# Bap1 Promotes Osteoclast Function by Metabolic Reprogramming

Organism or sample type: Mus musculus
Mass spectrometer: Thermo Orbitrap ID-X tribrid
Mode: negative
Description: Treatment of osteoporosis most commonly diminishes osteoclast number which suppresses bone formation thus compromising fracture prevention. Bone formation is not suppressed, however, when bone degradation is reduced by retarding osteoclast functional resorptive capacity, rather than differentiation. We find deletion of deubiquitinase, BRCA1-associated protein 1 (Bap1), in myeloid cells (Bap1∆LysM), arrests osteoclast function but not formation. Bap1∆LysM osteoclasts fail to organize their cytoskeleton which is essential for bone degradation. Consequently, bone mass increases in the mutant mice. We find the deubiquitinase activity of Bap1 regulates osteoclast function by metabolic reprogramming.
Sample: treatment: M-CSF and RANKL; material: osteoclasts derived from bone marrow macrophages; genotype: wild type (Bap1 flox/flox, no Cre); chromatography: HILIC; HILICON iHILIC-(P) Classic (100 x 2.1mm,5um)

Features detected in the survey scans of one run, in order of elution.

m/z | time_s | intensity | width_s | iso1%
74.940 | 212 | 1.8e3 | 12 | -
72.943 | 214 | 8.1e3 | 21 | -
128.999 | 214 | 3.9e3 | 18 | -
201.088 | 214 | 3.4e3 | 19 | -
217.108 | 214 | 2.9e3 | 126 | -
130.996 | 214 | 2.7e3 | 11 | -
149.046 | 214 | 2.5e3 | 64 | -
568.276 | 214 | 2.4e3 | 16 | -
78.959 | 214 | 2.2e3 | 21 | -
156.030 | 214 | 1.6e3 | 14 | -
94.925 | 216 | 3.1e4 | 30 | -
70.946 | 216 | 1.1e4 | 14 | -
87.973 | 216 | 4.5e3 | 12 | -
110.899 | 216 | 3.2e3 | 39 | -
80.975 | 216 | 2.7e3 | 34 | -
157.025 | 216 | 2.3e3 | 28 | -
443.225 | 216 | 2.2e3 | 12 | -
317.161 | 216 | 1.8e3 | 16 | -
154.045 | 218 | 2.1e4 | 11 | -
178.072 | 218 | 1.1e4 | 11 | -
402.270 | 218 | 8.9e3 | 7 | -
140.976 | 218 | 7.5e3 | 9 | -
405.251 | 218 | 6.0e3 | 23 | -
441.227 | 218 | 5.9e3 | 17 | -
299.136 | 218 | 4.3e3 | 23 | -
254.939 | 218 | 4.0e3 | 21 | -
205.075 | 218 | 3.9e3 | 7 | -
89.970 | 218 | 3.3e3 | 18 | -
195.976 | 218 | 3.2e3 | 11 | -
133.041 | 218 | 3.2e3 | 38 | -
156.067 | 218 | 2.9e3 | 58 | -
418.195 | 218 | 2.2e3 | 18 | -
251.945 | 218 | 2.2e3 | 11 | -
105.019 | 220 | 3.5e4 | 19 | -
132.868 | 220 | 3.1e4 | 38 | -
142.973 | 220 | 7.5e3 | 12 | -
96.922 | 220 | 4.7e3 | 34 | -
305.018 | 220 | 3.8e3 | 30 | -
125.946 | 220 | 2.0e3 | 12 | -
213.150 | 220 | 1.7e3 | 20 | -
130.041 | 221 | 5.7e3 | 21 | -
69.009 | 221 | 4.9e3 | 47 | -
417.180 | 221 | 4.0e3 | 21 | -
174.957 | 221 | 3.6e3 | 32 | -
420.128 | 221 | 3.6e3 | 7 | -
144.030 | 221 | 3.5e3 | 63 | -
245.103 | 221 | 3.4e3 | 62 | -
829.313 | 221 | 2.9e3 | 16 | -
83.026 | 221 | 2.1e3 | 11 | -
155.046 | 223 | 9.0e3 | 56 | -
144.067 | 223 | 7.1e3 | 17 | -
397.080 | 223 | 6.4e3 | 22 | -
839.206 | 223 | 5.7e3 | 10 | -
514.137 | 223 | 4.4e3 | 12 | -
201.113 | 223 | 4.0e3 | 75 | -
583.824 | 223 | 2.3e3 | 12 | -
178.051 | 225 | 2.6e4 | 62 | -
535.153 | 225 | 1.8e4 | 8 | -
267.089 | 225 | 1.1e4 | 15 | -
325.032 | 225 | 5.3e3 | 12 | -
118.992 | 225 | 3.7e3 | 34 | -
133.051 | 225 | 2.3e3 | 12 | -
304.047 | 226 | 2.9e4 | 12 | -
173.497 | 226 | 2.3e4 | 14 | -
330.069 | 226 | 1.1e4 | 21 | -
274.062 | 226 | 9.5e3 | 17 | -
506.166 | 226 | 8.9e3 | 7 | -
131.084 | 226 | 8.4e3 | 12 | -
158.082 | 226 | 7.9e3 | 22 | -
306.044 | 226 | 6.9e3 | 19 | -
276.059 | 226 | 6.8e3 | 15 | -
149.047 | 226 | 6.6e3 | 12 | -
141.021 | 226 | 6.0e3 | 24 | -
238.109 | 226 | 5.2e3 | 87 | -
134.074 | 226 | 4.8e3 | 15 | -
215.067 | 226 | 4.8e3 | 31 | -
75.763 | 226 | 4.8e3 | 17 | -
75.763 | 226 | 4.6e3 | 17 | -
150.056 | 226 | 4.6e3 | 17 | -
244.131 | 226 | 3.5e3 | 24 | -
157.052 | 226 | 3.3e3 | 51 | -
199.098 | 226 | 3.3e3 | 17 | -
117.056 | 226 | 3.0e3 | 84 | -
387.168 | 228 | 3.0e4 | 8 | -
824.372 | 228 | 2.7e4 | 8 | -
497.238 | 228 | 1.1e4 | 26 | -
96.972 | 228 | 7.7e3 | 27 | -
399.077 | 228 | 5.4e3 | 17 | -
437.247 | 228 | 2.6e3 | 22 | -
168.061 | 230 | 2.8e4 | 26 | -
824.384 | 230 | 2.5e4 | 8 | 62
609.763 | 230 | 1.6e4 | 8 | -
411.685 | 230 | 1.0e4 | 10 | 35
172.063 | 230 | 3.5e3 | 33 | -
231.124 | 230 | 2.8e3 | 21 | -
202.079 | 230 | 2.3e3 | 12 | -
581.254 | 231 | 4.0e4 | 10 | 28
130.957 | 231 | 3.6e4 | 31 | -
134.047 | 231 | 2.6e4 | 14 | -
609.771 | 231 | 2.2e4 | 7 | 65
